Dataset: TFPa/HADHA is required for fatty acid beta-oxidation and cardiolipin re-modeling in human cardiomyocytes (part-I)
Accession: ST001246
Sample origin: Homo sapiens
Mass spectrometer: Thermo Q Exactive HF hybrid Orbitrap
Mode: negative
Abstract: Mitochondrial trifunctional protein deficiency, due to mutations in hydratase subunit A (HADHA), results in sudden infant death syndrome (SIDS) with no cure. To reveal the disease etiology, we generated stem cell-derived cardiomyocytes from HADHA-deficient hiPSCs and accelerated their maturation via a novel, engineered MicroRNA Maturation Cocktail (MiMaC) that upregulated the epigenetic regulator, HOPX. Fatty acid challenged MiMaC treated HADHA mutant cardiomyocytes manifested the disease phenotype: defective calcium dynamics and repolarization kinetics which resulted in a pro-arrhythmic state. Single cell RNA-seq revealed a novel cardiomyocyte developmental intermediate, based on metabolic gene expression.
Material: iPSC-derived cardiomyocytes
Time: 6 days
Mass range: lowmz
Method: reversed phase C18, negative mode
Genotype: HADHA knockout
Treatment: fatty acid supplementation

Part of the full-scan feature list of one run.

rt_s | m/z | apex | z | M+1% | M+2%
408 | 596.5626 | 3.6e5 | 1 | 50 | -
408 | 212.0933 | 2.5e5 | - | - | -
408 | 838.5513 | 2.1e5 | 1 | 52 | -
408 | 114.9350 | 2.0e5 | - | - | -
408 | 282.2520 | 1.8e5 | - | - | -
409 | 844.6444 | 9.5e5 | - | - | -
409 | 845.6475 | 8.4e5 | 1 | 53 | 23
409 | 868.6897 | 7.7e5 | 1 | 62 | -
409 | 106.0398 | 5.0e5 | - | - | -
409 | 871.6602 | 4.6e5 | 1 | 53 | -
409 | 854.6741 | 3.1e5 | 1 | 66 | -
409 | 655.5087 | 2.2e5 | - | - | -
409 | 848.5799 | 2.2e5 | 1 | 47 | -
409 | 799.6066 | 1.6e5 | - | - | -
409 | 808.6682 | 1.4e5 | 1 | 62 | -
409 | 819.6347 | 4.2e5 | 1 | 63 | 34
409 | 806.6086 | 1.6e5 | - | - | -
409 | 865.5710 | 1.5e5 | 1 | 42 | -
409 | 345.1377 | 1.5e5 | - | - | -
409 | 212.0524 | 1.4e5 | - | - | -
410 | 132.0556 | 3.1e5 | - | - | -
410 | 592.5675 | 3.0e5 | 1 | 60 | -
410 | 665.5905 | 2.7e5 | - | - | -
410 | 379.2795 | 1.3e5 | - | - | -
410 | 212.1315 | 8.3e5 | - | - | -
410 | 752.5513 | 5.1e5 | 1 | 66 | -
410 | 679.6043 | 3.0e5 | 1 | 27 | -
410 | 870.6961 | 1.3e5 | - | - | -
411 | 818.6299 | 5.6e5 | - | - | -
411 | 828.6586 | 2.4e5 | 1 | 62 | -
411 | 842.6739 | 5.8e5 | 1 | 54 | 12
411 | 822.6058 | 1.4e5 | - | - | -
411 | 116.9333 | 1.2e5 | - | - | -
412 | 622.5787 | 7.9e5 | 1 | 35 | -
412 | 631.5451 | 2.5e5 | 1 | 31 | -
413 | 115.9195 | 9.2e5 | - | - | -
413 | 636.5944 | 7.7e5 | 1 | 44 | 9
413 | 132.0556 | 3.1e5 | - | - | -
413 | 612.5502 | 1.7e5 | - | - | -
413 | 403.3066 | 1.4e5 | - | - | -
413 | 134.0348 | 2.4e5 | - | - | -
414 | 114.9350 | 2.0e5 | - | - | -
415 | 102.9307 | 1.5e5 | - | - | -
415 | 208.3539 | 1.4e5 | - | - | -
415 | 678.6051 | 9.6e5 | 1 | 47 | 12
415 | 654.5607 | 9.1e5 | - | - | -
415 | 782.6081 | 8.8e5 | 1 | 40 | 15
415 | 664.5896 | 7.6e5 | 1 | 45 | -
415 | 527.4472 | 6.7e5 | 1 | 35 | -
415 | 859.6932 | 5.9e5 | 1 | 57 | 19
415 | 106.0398 | 4.7e5 | - | - | -
415 | 644.5994 | 3.7e5 | 1 | 43 | -
415 | 705.5692 | 3.3e5 | 1 | 49 | -
415 | 845.6784 | 3.0e5 | 1 | 45 | -
415 | 481.3309 | 2.4e5 | - | - | -
415 | 329.1912 | 2.0e5 | - | - | -
415 | 691.5531 | 2.0e5 | - | - | -
415 | 121.0283 | 1.5e5 | - | - | -
415 | 294.1795 | 1.3e5 | - | - | -
415 | 618.5844 | 1.3e5 | - | - | -
416 | 778.5664 | 2.0e5 | 1 | 58 | -
417 | 108.0191 | 1.2e5 | - | - | -
418 | 115.9195 | 9.2e5 | - | - | -
418 | 116.9273 | 8.2e5 | - | - | -
418 | 212.1286 | 6.2e5 | - | - | -
418 | 284.9906 | 1.5e5 | - | - | -
418 | 212.0495 | 1.3e5 | - | - | -
418 | 121.9429 | 1.2e5 | - | - | -
419 | 276.9917 | 1.5e5 | - | - | -
419 | 116.9712 | 2.7e5 | - | - | -
419 | 212.9253 | 1.8e5 | - | - | -
419 | 211.2268 | 1.7e5 | - | - | -
419 | 143.9904 | 1.5e5 | - | - | -
420 | 212.1337 | 6.1e5 | - | - | -
420 | 119.9458 | 3.4e5 | - | - | -
420 | 243.9531 | 1.5e5 | - | - | -
420 | 394.2630 | 7.2e5 | - | - | -
420 | 368.2473 | 3.2e5 | - | - | -
420 | 370.2441 | 1.4e5 | - | - | -
421 | 116.0242 | 2.1e5 | - | - | -
421 | 508.3498 | 1.6e5 | - | - | -
421 | 291.0075 | 1.4e5 | - | - | -
421 | 137.0345 | 1.4e5 | - | - | -
421 | 270.9749 | 1.3e5 | - | - | -
421 | 434.3386 | 1.2e5 | - | - | -
421 | 212.0522 | 1.3e5 | - | - | -
423 | 212.0900 | 4.1e5 | - | - | -
423 | 687.5577 | 2.2e5 | 1 | 53 | -
423 | 114.9350 | 2.0e5 | - | - | -
423 | 208.3518 | 1.5e5 | - | - | -
423 | 118.0399 | 4.6e5 | - | - | -
423 | 163.1119 | 3.0e5 | - | - | -
423 | 313.0785 | 1.9e5 | - | - | -
423 | 165.0400 | 1.7e5 | - | - | -
424 | 239.0595 | 2.3e5 | - | - | -
424 | 705.5696 | 6.9e5 | 1 | 46 | -
424 | 691.5537 | 2.7e5 | 1 | 59 | -
425 | 119.0239 | 2.4e5 | - | - | -
425 | 142.0400 | 2.1e5 | - | - | -
425 | 709.5210 | 1.3e5 | - | - | -
425 | 136.0505 | 1.4e5 | - | - | -
426 | 630.5612 | 7.9e5 | 1 | 24 | -
426 | 730.5768 | 3.4e5 | - | - | -
426 | 481.3309 | 1.8e5 | - | - | -
426 | 115.0752 | 1.4e5 | - | - | -
426 | 749.5724 | 1.4e5 | - | - | -
426 | 700.6025 | 9.4e5 | 1 | 57 | 32
426 | 724.6475 | 7.1e5 | 1 | 49 | 7
426 | 212.1339 | 6.7e5 | - | - | -
426 | 782.6082 | 5.1e5 | - | - | -
426 | 727.6222 | 4.9e5 | 1 | 57 | -
426 | 838.5962 | 3.2e5 | - | - | -
426 | 710.6315 | 3.1e5 | 1 | 41 | -
426 | 731.5828 | 2.9e5 | - | - | -
426 | 122.0348 | 2.5e5 | - | - | -
426 | 814.5528 | 2.0e5 | - | - | -
426 | 788.5454 | 2.0e5 | - | - | -
426 | 824.6132 | 1.7e5 | 1 | 63 | -
426 | 841.5730 | 1.3e5 | - | - | -
427 | 114.9350 | 2.1e5 | - | - | -
427 | 674.5871 | 1.3e5 | - | - | -
427 | 209.0040 | 1.3e5 | - | - | -
427 | 158.9381 | 1.3e5 | - | - | -
428 | 212.0177 | 8.3e5 | - | - | -
428 | 212.0967 | 1.8e5 | - | - | -
429 | 211.2264 | 1.4e5 | - | - | -
429 | 732.5893 | 1.3e5 | - | - | -
429 | 692.6205 | 1.8e5 | - | - | -
429 | 668.5768 | 1.8e5 | 1 | 68 | -
429 | 695.5956 | 1.5e5 | 1 | 71 | -
429 | 370.2440 | 1.3e5 | - | - | -
429 | 116.9197 | 1.3e5 | - | - | -
430 | 116.9273 | 6.2e5 | - | - | -
430 | 220.0197 | 2.4e5 | - | - | -
431 | 899.7244 | 2.3e5 | 1 | 69 | -
431 | 885.7083 | 1.2e5 | 1 | 52 | -
432 | 611.5261 | 1.4e5 | - | - | -
432 | 212.0557 | 2.7e5 | - | - | -
432 | 211.2286 | 2.1e5 | - | - | -
432 | 212.9273 | 2.0e5 | - | - | -
432 | 212.1303 | 8.2e5 | 1 | 9 | -
433 | 450.3153 | 2.6e5 | - | - | -
433 | 783.6116 | 2.0e5 | - | - | -
433 | 731.5849 | 1.7e5 | - | - | -
433 | 927.6800 | 1.6e5 | - | - | -
433 | 941.6951 | 4.2e5 | 1 | 52 | 14
433 | 849.6640 | 4.1e5 | 1 | 52 | 47
433 | 955.7115 | 2.6e5 | 1 | 59 | -
433 | 876.6792 | 2.5e5 | 1 | 48 | -
433 | 799.6694 | 2.3e5 | 1 | 46 | -
433 | 687.5576 | 2.2e5 | 1 | 44 | -
433 | 226.0904 | 1.4e5 | - | - | -
433 | 717.5692 | 1.4e5 | - | - | -
433 | 673.5418 | 1.2e5 | - | - | -
434 | 344.1355 | 6.0e5 | 1 | 21 | -
434 | 288.0308 | 2.8e5 | 1 | 12 | -
434 | 130.0399 | 3.9e5 | - | - | -
435 | 691.5535 | 5.5e5 | 1 | 46 | 14
435 | 166.0321 | 1.8e5 | - | - | -
435 | 497.4578 | 1.5e5 | - | - | -
435 | 146.0237 | 1.3e5 | - | - | -
435 | 212.0184 | 8.0e5 | 1 | 11 | -
435 | 705.5695 | 7.5e5 | 1 | 54 | 16
435 | 164.0456 | 3.0e5 | - | - | -
435 | 637.5423 | 1.2e5 | - | - | -
437 | 139.0059 | 3.4e5 | - | - | -
437 | 171.1381 | 1.3e5 | - | - | -
437 | 116.9273 | 5.3e5 | - | - | -
438 | 212.0152 | 6.3e5 | - | - | -
438 | 118.0035 | 1.7e5 | - | - | -
438 | 215.8991 | 1.5e5 | - | - | -
438 | 208.3509 | 1.4e5 | - | - | -
439 | 158.9382 | 1.4e5 | - | - | -
439 | 121.9429 | 1.3e5 | - | - | -
439 | 115.9195 | 8.9e5 | - | - | -
439 | 117.9274 | 1.3e5 | - | - | -
440 | 808.6239 | 1.9e5 | 1 | 49 | -
440 | 508.3499 | 1.6e5 | - | - | -
440 | 370.2440 | 1.5e5 | - | - | -
440 | 718.6132 | 1.3e5 | - | - | -
440 | 212.1339 | 6.5e5 | - | - | -
440 | 101.9325 | 5.0e5 | - | - | -
441 | 116.9273 | 7.6e5 | - | - | -
441 | 102.9307 | 1.4e5 | - | - | -
441 | 369.2409 | 6.2e5 | - | - | -
441 | 631.5081 | 2.4e5 | 1 | 30 | 41
441 | 395.2656 | 1.6e5 | - | - | -
442 | 641.5373 | 3.2e5 | 1 | 56 | -
442 | 212.1000 | 1.7e5 | - | - | -
442 | 243.9531 | 1.5e5 | - | - | -
442 | 212.0839 | 8.6e5 | 1 | 10 | -
442 | 111.0188 | 1.2e5 | - | - | -
443 | 115.9195 | 9.4e5 | - | - | -
443 | 208.3535 | 1.5e5 | - | - | -
443 | 116.9273 | 6.7e5 | - | - | -
444 | 270.9749 | 1.6e5 | - | - | -
444 | 212.9279 | 1.6e5 | - | - | -
444 | 657.5239 | 2.7e5 | 1 | 36 | 35
444 | 114.9350 | 2.1e5 | - | - | -
444 | 359.1537 | 1.3e5 | - | - | -
445 | 667.5531 | 5.1e5 | 1 | 42 | 8
445 | 481.3311 | 1.9e5 | - | - | -
445 | 212.0207 | 5.5e5 | - | - | -
446 | 122.0348 | 2.2e5 | - | - | -
446 | 291.0076 | 1.8e5 | - | - | -
447 | 707.5848 | 3.2e5 | 1 | 38 | -
447 | 507.3754 | 1.5e5 | - | - | -
447 | 212.1334 | 6.8e5 | - | - | -
447 | 624.5944 | 1.9e5 | - | - | -
447 | 577.4154 | 1.7e5 | - | - | -
447 | 299.0062 | 1.5e5 | - | - | -
447 | 619.4619 | 1.5e5 | - | - | -
447 | 434.3384 | 1.5e5 | - | - | -
447 | 352.9782 | 1.4e5 | - | - | -
447 | 804.6047 | 1.4e5 | - | - | -
447 | 383.1745 | 1.2e5 | - | - | -
447 | 305.0231 | 1.2e5 | - | - | -
448 | 731.6309 | 3.1e5 | 1 | 56 | -
448 | 846.6612 | 2.2e5 | - | - | -
448 | 284.9906 | 2.1e5 | - | - | -
448 | 176.6590 | 1.9e5 | - | - | -
448 | 173.1552 | 1.8e5 | - | - | -
448 | 788.6399 | 1.4e5 | 1 | 72 | -
448 | 638.6102 | 1.4e5 | - | - | -
448 | 738.6265 | 1.3e5 | - | - | -
448 | 176.6638 | 1.2e5 | - | - | -
448 | 870.7058 | 4.9e5 | 1 | 62 | -
448 | 856.6892 | 2.2e5 | 1 | 62 | -
448 | 121.0395 | 2.1e5 | - | - | -
449 | 141.0001 | 5.1e5 | - | - | -
449 | 212.0556 | 2.2e5 | - | - | -
449 | 215.8963 | 1.5e5 | - | - | -
449 | 208.3536 | 1.5e5 | - | - | -
449 | 272.0962 | 1.3e5 | - | - | -
450 | 780.5831 | 6.1e5 | 1 | 71 | 20
450 | 620.5986 | 4.1e5 | 1 | 44 | 12
450 | 165.0400 | 1.7e5 | - | - | -
450 | 847.6647 | 1.4e5 | - | - | -
451 | 690.6417 | 3.6e5 | 1 | 54 | -
451 | 676.6257 | 3.3e5 | 1 | 50 | -
451 | 142.0400 | 2.1e5 | - | - | -
451 | 239.0593 | 1.8e5 | - | - | -
451 | 313.0786 | 1.2e5 | - | - | -
451 | 650.6103 | 4.0e5 | - | - | -
451 | 116.9713 | 2.9e5 | - | - | -
451 | 145.0509 | 1.8e5 | - | - | -
451 | 158.9381 | 1.3e5 | - | - | -
452 | 640.5818 | 1.7e5 | 1 | 49 | 46
453 | 664.6260 | 4.4e5 | 1 | 49 | -
453 | 651.6139 | 1.7e5 | - | - | -
454 | 212.1290 | 7.1e5 | - | - | -
454 | 116.9196 | 1.3e5 | - | - | -
455 | 116.9273 | 6.9e5 | - | - | -
455 | 276.9917 | 2.3e5 | - | - | -
455 | 211.2289 | 1.7e5 | - | - | -
456 | 212.1338 | 6.0e5 | - | - | -
456 | 465.4678 | 8.5e5 | 1 | 28 | -
456 | 212.9260 | 1.7e5 | - | - | -
457 | 212.0154 | 5.7e5 | - | - | -
458 | 212.0220 | 3.2e5 | - | - | -
459 | 121.9429 | 1.7e5 | - | - | -
460 | 785.6274 | 1.3e5 | - | - | -
460 | 212.0967 | 1.2e5 | - | - | -
461 | 135.0347 | 1.8e5 | - | - | -
461 | 711.6270 | 1.7e5 | 1 | 50 | -
461 | 212.1000 | 1.2e5 | - | - | -
461 | 784.6243 | 2.8e5 | - | - | -
461 | 708.6519 | 2.2e5 | 1 | 52 | -
461 | 684.6086 | 1.6e5 | - | - | -
461 | 685.6115 | 1.3e5 | 1 | 56 | -
462 | 694.6360 | 1.9e5 | 1 | 47 | -
462 | 668.6215 | 1.2e5 | - | - | -
463 | 212.0154 | 7.1e5 | - | - | -
464 | 679.6365 | 3.0e5 | 1 | 51 | -
464 | 160.9729 | 2.1e5 | - | - | -
464 | 733.5998 | 1.4e5 | 1 | 51 | -
464 | 420.3228 | 1.3e5 | - | - | -
464 | 101.9325 | 5.4e5 | - | - | -
464 | 139.0059 | 3.8e5 | - | - | -
464 | 665.6211 | 2.8e5 | - | - | -
464 | 102.9307 | 1.9e5 | - | - | -
464 | 286.1116 | 1.7e5 | - | - | -
464 | 358.9949 | 1.5e5 | - | - | -
464 | 619.4623 | 1.5e5 | - | - | -
464 | 819.6410 | 1.4e5 | 1 | 51 | -
464 | 682.6111 | 1.3e5 | - | - | -
464 | 344.9792 | 1.3e5 | - | - | -
465 | 116.9273 | 7.5e5 | - | - | -
465 | 493.3589 | 1.2e5 | - | - | -
465 | 158.9381 | 1.5e5 | - | - | -
466 | 726.6626 | 1.6e5 | 1 | 38 | -
466 | 262.9763 | 1.3e5 | - | - | -
466 | 141.0001 | 4.9e5 | - | - | -
467 | 119.9458 | 4.5e5 | - | - | -
467 | 143.9904 | 2.2e5 | - | - | -
467 | 116.0242 | 1.9e5 | - | - | -
467 | 729.6375 | 1.7e5 | 1 | 43 | -
467 | 223.0198 | 1.7e5 | - | - | -
468 | 697.6109 | 3.1e5 | - | - | -
468 | 702.6190 | 2.0e5 | 1 | 49 | 45
468 | 680.6201 | 2.0e5 | - | - | -
468 | 211.2289 | 2.1e5 | - | - | -
469 | 212.0187 | 7.9e5 | 1 | 11 | -
469 | 114.9351 | 2.4e5 | - | - | -
469 | 115.9195 | 8.8e5 | - | - | -
469 | 212.1000 | 1.3e5 | - | - | -
469 | 694.6365 | 3.2e5 | 1 | 59 | -
469 | 139.0059 | 3.2e5 | - | - | -
469 | 670.5923 | 3.1e5 | 1 | 54 | 40
469 | 698.6143 | 2.0e5 | - | - | -
470 | 212.0524 | 1.4e5 | - | - | -
470 | 508.3499 | 1.9e5 | - | - | -
470 | 795.5984 | 1.4e5 | 1 | 46 | -
472 | 212.0651 | 9.1e5 | - | - | -
472 | 220.0197 | 2.1e5 | - | - | -
472 | 253.2171 | 1.3e5 | - | - | -
472 | 212.0556 | 2.3e5 | - | - | -
473 | 212.1282 | 6.2e5 | - | - | -
473 | 817.6521 | 1.8e5 | 1 | 75 | -
473 | 212.1001 | 1.6e5 | - | - | -
473 | 215.8987 | 1.5e5 | - | - | -
473 | 212.0166 | 7.1e5 | - | - | -
473 | 212.0900 | 4.3e5 | - | - | -
473 | 211.2295 | 1.8e5 | - | - | -
473 | 212.9272 | 1.7e5 | - | - | -
474 | 115.9195 | 9.3e5 | - | - | -
474 | 119.9458 | 4.2e5 | - | - | -
474 | 208.3542 | 1.2e5 | - | - | -
474 | 209.0040 | 1.8e5 | - | - | -
475 | 211.2264 | 1.2e5 | - | - | -
475 | 215.8954 | 1.2e5 | - | - | -
475 | 239.0593 | 2.0e5 | - | - | -
475 | 165.0401 | 1.3e5 | - | - | -
476 | 116.9273 | 8.0e5 | - | - | -
476 | 212.0210 | 6.2e5 | - | - | -
476 | 212.1336 | 5.8e5 | - | - | -
476 | 122.0347 | 1.9e5 | - | - | -
476 | 243.9531 | 1.8e5 | - | - | -
476 | 291.0075 | 1.5e5 | - | - | -
476 | 299.0062 | 1.3e5 | - | - | -
477 | 127.0365 | 1.2e5 | - | - | -
477 | 394.2631 | 7.7e5 | 1 | 27 | 5
477 | 369.2409 | 7.0e5 | 1 | 22 | -
477 | 331.2675 | 4.0e5 | - | - | -
477 | 116.9197 | 1.7e5 | - | - | -
477 | 212.0968 | 1.5e5 | - | - | -
478 | 115.9198 | 8.2e5 | - | - | -
478 | 116.9273 | 7.3e5 | - | - | -
478 | 481.3310 | 2.4e5 | - | - | -
479 | 368.2473 | 4.2e5 | - | - | -
479 | 141.0522 | 1.9e5 | - | - | -
479 | 194.9880 | 1.3e5 | - | - | -
479 | 683.5839 | 3.5e5 | 1 | 40 | -
479 | 669.5687 | 1.4e5 | 1 | 56 | -
479 | 329.1913 | 1.3e5 | - | - | -
480 | 379.2796 | 1.2e5 | - | - | -
480 | 212.0210 | 5.6e5 | - | - | -
480 | 403.3068 | 1.3e5 | - | - | -
481 | 116.9273 | 7.9e5 | - | - | -
481 | 101.9325 | 5.8e5 | - | - | -
482 | 132.0192 | 4.0e5 | - | - | -
482 | 156.9801 | 3.3e5 | - | - | -
483 | 212.0901 | 3.5e5 | - | - | -
483 | 697.4646 | 2.8e5 | 2 | 102 | -
484 | 115.9195 | 9.1e5 | - | - | -
484 | 134.8935 | 3.6e5 | - | - | -
484 | 212.0590 | 4.2e5 | 1 | 7 | -
484 | 102.9308 | 1.4e5 | - | - | -
484 | 263.9501 | 1.7e5 | - | - | -
484 | 710.6241 | 1.7e5 | - | - | -
484 | 211.2264 | 1.6e5 | - | - | -
484 | 721.6562 | 1.4e5 | - | - | -
484 | 146.0349 | 1.2e5 | - | - | -
485 | 737.6426 | 1.6e5 | - | - | -
485 | 748.4887 | 1.4e5 | 2 | 86 | -
485 | 735.4802 | 4.0e5 | 2 | 122 | -
485 | 134.0349 | 2.2e5 | - | - | -
485 | 116.0242 | 2.1e5 | - | - | -
486 | 212.0900 | 4.7e5 | - | - | -
486 | 720.6521 | 3.3e5 | - | - | -
486 | 157.0510 | 2.0e5 | - | - | -
486 | 652.6254 | 1.9e5 | 1 | 56 | -
486 | 136.8905 | 3.5e5 | - | - | -
486 | 734.6687 | 3.2e5 | 1 | 60 | -
486 | 666.6414 | 2.8e5 | - | - | -
486 | 212.0935 | 2.4e5 | - | - | -
486 | 736.4839 | 2.4e5 | - | - | -
486 | 211.2297 | 1.7e5 | - | - | -
486 | 135.8937 | 1.5e5 | - | - | -
486 | 270.9749 | 1.3e5 | - | - | -
487 | 808.6146 | 4.6e5 | - | - | -
487 | 809.6175 | 3.8e5 | - | - | -
488 | 212.0860 | 8.6e5 | - | - | -
488 | 212.1308 | 7.9e5 | - | - | -
488 | 212.9243 | 1.6e5 | - | - | -
488 | 212.1001 | 1.2e5 | - | - | -
489 | 648.6293 | 6.1e5 | 1 | 44 | 15
489 | 763.5779 | 1.6e5 | 1 | 64 | -
489 | 298.1300 | 3.2e5 | - | - | -
489 | 383.1747 | 2.1e5 | - | - | -
